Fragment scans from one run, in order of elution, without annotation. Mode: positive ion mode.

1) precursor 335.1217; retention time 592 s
335.124 100
333.329 21
281.066 12
91.055 11
301.072 11
266.911 10
177.004 9
128.985 9
245.079 8
332.329 8
293.168 7
331.108 6

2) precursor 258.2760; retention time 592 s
258.279 100
173.154 9
249.960 9
232.935 8
176.112 8
119.956 8
256.298 7
187.148 7
164.946 7
116.969 6
219.096 6
240.264 6
185.039 6
174.992 6

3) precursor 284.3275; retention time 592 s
284.331 100
105.065 11
268.300 9
198.915 9
153.164 7
180.142 7
223.186 7
225.021 7
282.275 7
135.109 7
181.094 6
260.930 6
247.230 6
241.252 6

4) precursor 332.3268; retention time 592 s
332.330 100
240.266 21
245.001 13
241.268 12
250.215 12
167.922 11
256.876 11
91.057 10
262.930 10
214.910 10
316.947 9
211.984 8
304.178 7
264.938 7

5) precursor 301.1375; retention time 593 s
301.141 100
258.281 20
247.271 15
297.066 14
259.066 12
219.913 11
109.026 10
91.054 9
142.081 9
257.141 9
267.933 9
245.129 8
258.243 8
259.171 8

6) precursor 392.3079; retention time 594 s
392.310 100
149.022 27
390.292 26
360.006 19
350.177 16
356.045 14
318.220 14
377.277 14
208.892 13
135.003 13
198.921 13
355.962 12
373.260 12
311.946 12

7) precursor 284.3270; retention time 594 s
284.329 100
239.127 11
106.983 9
153.056 9
211.093 9
244.929 8
263.954 8
152.947 8
265.097 7
133.001 7
203.988 7
228.859 7
281.136 7
229.010 7

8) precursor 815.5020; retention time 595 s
815.511 100
813.424 19
185.070 15
706.832 14
748.690 13
222.916 12
184.077 12
279.038 12
620.413 11
424.910 11
675.452 10
646.746 10
694.070 10
352.901 10

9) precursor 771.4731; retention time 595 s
683.046 100
464.726 98
727.828 97
195.943 95
559.167 95
350.956 93
729.805 85
387.234 84
684.758 82
713.440 82
216.922 80
660.556 80
561.249 79
564.805 77

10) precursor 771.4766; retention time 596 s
771.484 100
569.819 10
650.268 9
702.199 8
676.838 8
338.892 8
200.972 8
457.703 7
554.845 7
270.978 7
602.788 7
622.030 7
704.109 7
320.849 7

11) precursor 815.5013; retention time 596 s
184.074 100
158.967 59
813.685 49
523.238 34
677.543 31
435.228 28
184.099 28
356.909 28
161.962 27
586.212 27
645.057 27
747.829 27
525.280 26
693.021 26

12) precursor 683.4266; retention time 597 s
683.434 100
155.076 15
644.991 14
522.883 13
547.882 13
331.187 12
204.959 12
589.039 12
561.220 11
529.787 10
554.859 10
433.826 9
644.028 9
656.184 9

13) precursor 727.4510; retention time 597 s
727.454 100
184.075 11
405.270 10
226.948 10
489.894 9
682.676 9
571.797 9
155.064 9
436.878 9
606.885 8
723.935 8
271.145 8
315.185 8
517.156 8

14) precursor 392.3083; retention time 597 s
392.311 100
149.023 20
349.003 15
371.267 14
256.968 13
167.032 11
368.835 11
322.098 11
121.031 10
316.051 10
330.865 10
329.220 10
90.966 10
329.007 10

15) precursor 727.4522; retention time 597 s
727.455 100
589.558 18
725.543 18
587.031 11
384.950 10
364.962 9
642.340 9
376.207 8
524.851 8
697.177 8
704.955 8
680.795 8
443.039 7
469.194 7

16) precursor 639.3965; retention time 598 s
639.406 100
301.138 23
488.006 15
366.153 12
243.101 11
575.964 10
398.996 10
598.160 10
237.057 10
590.905 10
301.089 10
409.786 10
494.278 10
573.083 10

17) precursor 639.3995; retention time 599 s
639.406 100
216.098 7
392.870 7
530.758 7
319.183 7
471.231 7
271.148 6
188.081 6
583.891 6
277.908 6
499.602 6
347.159 6
194.916 6
505.111 6

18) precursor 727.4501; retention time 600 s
727.456 100
641.352 5
123.056 5
589.560 4
540.898 4
300.885 4
390.983 4
590.571 4
384.954 3
264.261 3
457.920 3
601.894 3
725.472 3
719.209 3

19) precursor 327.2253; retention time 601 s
233.069 100
281.206 87
302.943 73
239.844 64
325.242 61
226.912 60
286.281 59
165.158 58
325.216 58
230.962 54
285.270 53
286.120 53
188.203 52
205.966 52

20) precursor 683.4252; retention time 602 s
683.433 100
643.998 3
123.113 2
199.100 2
331.173 2
364.962 2
365.152 2
363.189 2
599.333 2
522.160 2
291.202 2
155.066 2
680.468 2
667.828 2

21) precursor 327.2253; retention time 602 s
246.964 100
289.124 81
242.937 71
239.127 70
304.112 69
201.249 66
285.273 63
311.205 62
159.147 58
176.898 56
286.312 49
287.316 44
186.947 43
296.157 43

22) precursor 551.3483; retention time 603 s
551.354 100
243.042 12
409.996 11
205.113 11
199.095 11
449.510 11
271.152 10
183.111 10
465.266 10
259.120 8
171.061 8
479.271 8
353.930 8
268.031 8

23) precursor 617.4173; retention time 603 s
540.005 100
332.932 49
477.989 48
329.957 43
413.973 41
269.935 40
419.178 37
245.952 35
558.014 35
617.425 34
250.914 33
396.948 33
568.680 33
283.849 32

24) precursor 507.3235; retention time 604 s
507.328 100
155.066 15
448.026 14
230.116 13
127.049 12
145.024 12
494.508 11
442.047 11
318.160 11
142.060 11
200.096 10
170.085 10
171.070 10
423.865 9

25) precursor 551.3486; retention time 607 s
551.355 100
465.240 4
287.145 4
425.212 3
127.034 3
288.177 2
303.145 2
214.114 2
200.101 2
191.122 2
265.745 2
141.055 2
384.790 2
445.981 2

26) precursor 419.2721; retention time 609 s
419.276 100
358.916 15
334.957 14
222.025 13
188.919 12
250.816 11
293.782 11
187.072 11
196.938 11
217.044 11
359.176 11
394.043 11
230.899 11
272.967 11

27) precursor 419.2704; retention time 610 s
419.276 100
213.006 7
295.145 6
149.018 5
262.940 5
229.187 5
270.006 5
293.132 5
295.192 5
224.872 5
385.227 5
184.982 5
321.149 5
417.237 5

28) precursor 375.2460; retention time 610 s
375.249 100
315.920 12
288.931 12
351.832 12
264.168 11
287.876 11
105.075 11
267.946 10
286.052 10
331.213 10
277.109 9
194.960 8
275.132 8
317.241 8

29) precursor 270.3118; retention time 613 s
270.314 100
268.166 7
158.964 6
186.914 6
147.121 6
230.853 6
97.063 5
181.046 5
212.109 5
141.958 4
237.226 4
233.939 4
253.135 4

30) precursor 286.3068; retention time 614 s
284.326 100
177.033 45
284.298 41
97.073 40
248.932 40
131.036 30
187.871 30
262.934 30
219.995 29
261.149 28
149.103 28
273.033 26
229.169 26
255.891 24

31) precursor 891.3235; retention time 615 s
622.028 100
270.318 29
271.318 12
272.319 11
623.029 10
647.161 10
618.783 8
815.911 8
270.975 8
226.948 8
272.868 7
273.178 7
804.836 7
620.343 7

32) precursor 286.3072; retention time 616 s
286.309 100
284.326 12
212.869 10
268.308 10
246.880 9
253.123 8
259.248 8
123.120 8
220.935 8
221.107 8
264.893 7
131.089 7
267.959 6
150.130 6

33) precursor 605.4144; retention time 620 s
605.422 100
559.877 16
266.924 16
327.233 15
533.334 15
442.173 14
513.018 11
545.179 11
584.964 11
187.034 11
405.166 11
582.118 10
586.048 10
511.766 10

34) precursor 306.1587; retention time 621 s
218.875 100
249.215 72
213.160 68
229.193 67
145.100 62
104.985 61
287.238 60
216.008 59
271.972 59
262.914 57
158.994 55
306.160 55
249.259 54
266.947 51

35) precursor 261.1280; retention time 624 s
261.129 100
259.286 19
218.984 9
189.004 7
145.103 7
179.968 7
259.182 6
220.941 6
222.175 6
244.916 5
223.067 5
192.956 5
219.880 4
203.138 4

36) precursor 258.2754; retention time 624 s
217.109 100
219.225 89
165.020 79
189.086 74
158.936 69
240.184 69
149.044 66
256.267 66
203.914 64
123.113 63
205.951 63
227.083 63
239.139 61
159.889 56

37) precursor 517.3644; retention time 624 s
517.368 100
344.184 12
479.318 10
310.892 9
261.866 9
479.423 8
447.163 8
260.063 7
299.906 7
209.137 7
422.436 7
293.925 7
474.164 7
360.898 6

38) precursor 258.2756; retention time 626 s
258.279 100
185.941 15
219.972 15
163.004 13
239.238 13
93.064 12
123.118 12
216.956 12
238.939 11
240.267 11
223.118 11
199.949 10
231.101 10
173.104 10

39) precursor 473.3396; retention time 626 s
473.345 100
173.080 13
343.044 13
429.876 13
324.083 12
369.941 12
222.138 11
425.936 11
385.872 11
338.800 11
181.158 11
405.955 11
219.105 10
427.844 10

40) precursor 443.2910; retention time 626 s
243.967 100
362.010 95
163.032 94
378.185 94
401.979 91
107.965 88
341.233 86
223.002 85
141.956 83
398.416 82
209.053 79
328.227 79
369.019 77
328.920 76

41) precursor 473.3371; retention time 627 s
473.344 100
334.892 12
216.983 12
372.883 11
435.893 10
116.003 10
149.008 9
200.953 9
250.183 9
414.262 9
345.874 8
455.691 8
408.940 8
437.344 8

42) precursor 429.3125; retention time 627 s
429.318 100
244.160 17
260.965 17
300.216 16
336.876 16
386.768 15
396.829 15
160.927 14
152.999 13
402.183 13
220.911 12
327.237 12
311.294 11
417.822 11

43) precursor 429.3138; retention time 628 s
429.320 100
311.291 12
390.106 10
290.713 10
316.217 10
322.909 9
362.886 9
335.092 8
294.188 8
277.225 7
426.261 7
364.176 7
135.003 6
370.040 6

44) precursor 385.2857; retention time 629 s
385.291 100
168.056 12
123.014 11
327.213 11
329.242 11
310.019 10
291.831 10
372.791 10
230.856 9
236.932 9
317.954 9
355.955 9
150.081 8
97.063 8

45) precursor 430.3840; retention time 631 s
311.294 100
430.386 56
312.298 15
351.888 7
313.303 6
201.975 6
178.936 6
168.183 5
378.445 5
413.274 5
308.983 5
361.719 5
137.127 5
149.129 5

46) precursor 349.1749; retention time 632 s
349.179 100
248.123 11
343.280 9
261.947 9
320.992 9
233.118 8
318.977 8
180.096 8
264.269 7
261.844 7
184.863 7
184.079 7
234.938 7
306.232 6

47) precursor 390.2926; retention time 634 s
390.296 100
339.005 12
371.773 12
331.959 9
193.145 9
234.115 9
177.004 8
246.989 8
290.866 8
187.947 7
349.005 7
235.857 7
244.142 7
321.184 7

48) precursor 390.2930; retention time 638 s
390.297 100
372.268 6
298.897 6
349.008 6
175.073 6
237.103 5
255.945 5
346.377 5
330.923 5
311.205 5
223.064 5
346.085 5
371.767 5
236.166 4

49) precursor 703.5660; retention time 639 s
184.072 100
703.575 42
644.012 28
564.532 27
563.538 24
636.407 19
127.060 16
565.541 16
463.954 15
478.195 13
506.919 13
226.954 12
650.791 12
390.306 12

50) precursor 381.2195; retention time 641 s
381.223 100
379.304 18
236.968 17
297.859 17
248.982 16
141.125 15
279.942 15
339.229 15
268.191 14
131.011 13
320.055 13
281.166 12
348.046 12
154.942 12

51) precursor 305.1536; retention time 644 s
305.156 100
287.228 22
271.112 13
260.946 13
137.008 13
289.249 13
143.995 9
245.184 9
107.084 9
216.848 9
247.001 9
285.222 9
156.883 9
269.231 9

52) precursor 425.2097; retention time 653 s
425.214 100
365.190 13
418.787 5
105.036 5
110.110 5
358.995 4
402.243 4
250.990 4
345.918 4
265.269 4
336.208 3
220.932 3
367.396 3
331.206 3

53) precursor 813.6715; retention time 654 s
184.073 100
813.672 33
426.208 17
171.998 17
497.962 15
426.882 13
425.219 13
657.919 13
194.935 12
133.983 12
120.985 12
427.087 12
437.377 12
288.921 12

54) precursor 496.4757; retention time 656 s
496.482 100
325.322 62
227.212 52
494.561 35
184.171 30
170.186 18
213.196 18
307.304 13
228.209 13
142.153 13
428.862 12
185.170 12
154.156 10
345.230 10

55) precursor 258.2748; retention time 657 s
258.278 100
218.796 21
237.913 21
131.965 21
246.123 20
240.264 19
145.120 17
184.117 17
217.963 17
240.924 16
157.068 15
100.994 14
256.264 10

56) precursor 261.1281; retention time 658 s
261.130 100
259.110 10
203.137 9
167.085 7
209.088 7
60.923 6
150.149 6
95.025 6
145.917 5
201.942 5
241.264 5
116.933 4
259.232 4
259.142 4

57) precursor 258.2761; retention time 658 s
258.276 100
215.204 16
168.077 14
236.956 14
137.024 11

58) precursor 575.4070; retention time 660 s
575.408 100
554.859 17
316.801 15
318.874 14
376.844 11
206.927 11
244.976 11
443.349 10
532.135 9
513.952 8
544.821 8
446.855 7
572.350 7
573.541 6

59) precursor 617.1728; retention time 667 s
477.989 100
283.001 72
540.324 65
530.800 64
558.007 63
415.989 60
572.845 58
462.232 57
583.877 55
284.912 53
557.164 53
572.926 53
134.998 52
614.399 52

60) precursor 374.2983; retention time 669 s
374.304 100
136.927 10
330.098 10
190.087 9
288.942 9
371.765 9
338.690 8
328.956 8
327.067 8
206.892 8
325.220 7
372.379 7
250.974 7
280.305 7

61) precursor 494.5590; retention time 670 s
494.562 100
301.137 13
407.907 12
397.420 12
356.879 11
453.180 10
227.209 10
351.161 10
492.536 10
242.282 9
447.188 8
325.317 8
436.271 8
153.164 8

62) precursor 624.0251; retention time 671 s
622.030 100
540.003 14
475.992 6
477.988 5
393.969 5
558.017 4
624.034 4
415.974 3
455.984 3

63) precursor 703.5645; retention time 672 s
184.073 100
703.562 40
563.542 34
564.533 22
339.273 9
456.826 9
644.007 9
185.072 9
321.195 8
645.951 8
417.086 7
579.360 7
604.078 7
380.313 7

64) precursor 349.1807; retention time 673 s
335.292 100
349.183 78
267.160 53
303.182 44
285.174 34
163.111 23
269.195 15
219.211 15
243.927 15
289.086 15
121.099 14
184.072 14
301.079 13
127.004 12

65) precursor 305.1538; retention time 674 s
305.155 100
221.886 12
285.168 10
303.123 10
267.227 10
267.163 10
175.113 10
289.179 9
105.067 9
260.242 9
234.966 9
142.975 8
285.222 7
303.241 7

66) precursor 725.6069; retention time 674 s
374.302 100
375.307 38
495.377 22
285.173 13
428.923 11
386.247 11
376.303 10
217.103 10
723.560 9
286.174 9
456.269 9
723.490 9
674.252 9
385.239 8

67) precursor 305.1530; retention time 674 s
305.157 100
303.179 16
265.956 13
296.188 12
303.241 12
169.051 11
275.115 10
285.170 10
236.910 10
300.082 9
271.243 9
213.165 8
206.924 8
203.182 7

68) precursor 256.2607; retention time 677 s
256.264 100
102.088 5
110.091 3
114.094 3
107.088 3
158.147 2
199.871 2
159.152 2
163.902 2
172.173 2
174.897 2
212.942 2
230.923 2
219.214 2

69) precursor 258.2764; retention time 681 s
258.279 100
256.260 71
201.201 32
234.155 17
135.121 13
201.102 13
191.029 11
256.200 11
124.014 10

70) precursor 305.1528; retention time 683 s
305.156 100
237.164 14
288.241 12
294.079 12
302.216 12
221.980 11
171.122 9
245.219 8
188.029 8
284.127 7
288.965 7
254.877 7
267.165 7
291.134 7

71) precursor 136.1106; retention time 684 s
136.112 100
121.088 32
120.082 9
122.088 8
106.065 7
120.030 7
105.050 6
100.994 6
126.042 6
118.067 6
95.085 6
97.018 4

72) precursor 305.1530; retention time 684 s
305.157 100
130.072 11
213.238 11
193.086 10
139.054 10
175.880 10
239.931 10
303.151 10
123.116 9
303.175 8

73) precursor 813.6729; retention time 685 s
184.073 100
813.676 13
742.770 11
301.172 11
810.562 10
393.292 10
702.273 10
760.294 10
435.934 9
375.011 9
155.069 8
125.003 8
722.810 8
751.872 8

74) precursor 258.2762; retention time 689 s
131.105 100
189.149 65
214.918 61
219.898 61
224.150 58
140.924 54
157.103 53
133.086 51
200.147 48
196.969 46
158.919 45
144.093 38
177.004 34

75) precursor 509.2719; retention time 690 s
509.277 100
453.205 11
219.981 11
397.424 11
202.122 10
374.306 10
248.926 9
236.919 9
398.269 9
417.989 8
373.894 8
252.885 8
378.178 8
399.859 8

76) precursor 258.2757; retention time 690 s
258.279 100
223.972 26
169.095 24
168.103 23
149.132 22
256.268 21
189.026 21
120.085 21
236.907 21
215.894 17
206.881 17
150.919 16
212.945 16
160.113 15

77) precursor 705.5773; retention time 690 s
184.072 100
703.571 10
166.057 9
563.538 8
565.538 7
564.530 7
186.079 7
185.077 7
234.951 7
596.822 6
288.927 5
361.212 5
562.522 5
564.015 5

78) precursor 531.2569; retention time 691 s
531.259 100
239.068 9
355.331 9
141.885 9
430.021 9
435.216 9
488.376 8
473.307 8
461.804 8
439.119 7
484.272 7
528.825 7
515.239 7
276.924 7

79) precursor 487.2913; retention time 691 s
263.047 100
319.108 87
431.233 85
375.172 84
487.295 74
432.235 44
376.173 25
264.049 21
320.113 17
433.240 10
232.969 10
265.051 9
318.369 8
321.106 8

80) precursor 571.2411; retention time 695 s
531.258 100
532.253 15
571.238 12
419.329 11
394.284 11
526.275 11
166.951 9
490.026 9
392.910 9
543.258 9
226.948 8
553.051 8
517.305 8
499.246 8

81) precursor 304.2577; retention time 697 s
304.260 100
107.086 36
119.086 30
237.910 30
193.197 26
290.143 25
195.144 24
126.968 23
149.129 21
281.140 21
235.152 21
259.030 20
282.154 20
263.188 19

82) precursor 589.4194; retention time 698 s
426.314 100
580.280 96
373.163 95
313.857 91
231.104 86
329.953 86
484.947 82
369.206 80
304.259 79
318.010 79
363.872 79
571.245 79
226.921 75
513.162 75

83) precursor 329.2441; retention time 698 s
209.134 100
161.131 94
159.115 91
221.160 78
193.128 67
163.155 62
177.162 61
182.108 61
286.320 61
146.109 59
148.120 59
207.141 58
201.170 57
165.087 56

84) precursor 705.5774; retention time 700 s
184.072 100
705.583 33
703.569 18
564.561 12
563.535 9
185.077 8
125.000 6
511.320 5
506.870 5
226.948 5
264.268 5
564.653 5
576.729 5
565.537 4

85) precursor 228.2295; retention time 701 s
228.232 100
186.952 14
226.212 8
189.955 8
132.929 8
226.154 8
117.963 7
118.938 7
145.931 7
163.971 7
115.957 6
158.961 6
98.094 6
184.119 6

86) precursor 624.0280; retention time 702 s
622.028 100
540.006 13
393.971 7
477.989 7
558.019 5
413.978 4
475.993 4
455.984 4
624.036 4
351.960 3
457.981 3

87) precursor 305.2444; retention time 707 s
287.234 100
259.200 59
235.167 54
181.117 52
111.081 43
244.110 42
162.136 41
119.084 39
170.113 39
148.093 38
131.084 37
122.106 35
149.135 35
289.235 34

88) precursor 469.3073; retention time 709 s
469.314 100
466.537 6
467.531 4
428.313 4
287.201 3
427.319 3
460.214 3
325.197 3
213.055 3
249.991 3
467.290 3
184.082 3
405.142 3
453.328 3

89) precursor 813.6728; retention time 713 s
184.072 100
813.683 22
270.970 12
185.078 10
125.001 9
286.901 9
626.604 8
756.310 8
810.610 8
672.909 7
452.345 7
226.951 7
605.605 7
810.650 7

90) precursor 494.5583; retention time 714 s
494.565 100
436.264 13
337.998 11
242.282 11
344.217 10
244.291 10
244.979 10
206.091 10
361.927 10
323.127 9
288.914 9
369.355 9
221.130 9
322.916 9

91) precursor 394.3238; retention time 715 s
394.327 100
381.280 21
372.273 18
338.994 16
107.965 16
266.934 15
392.292 15
175.901 15
360.267 14
371.764 14
354.285 14
322.991 13
149.025 12
174.126 12

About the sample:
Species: Streptococcus mitis
Acquired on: maXis
Material: biofilm extract
Title: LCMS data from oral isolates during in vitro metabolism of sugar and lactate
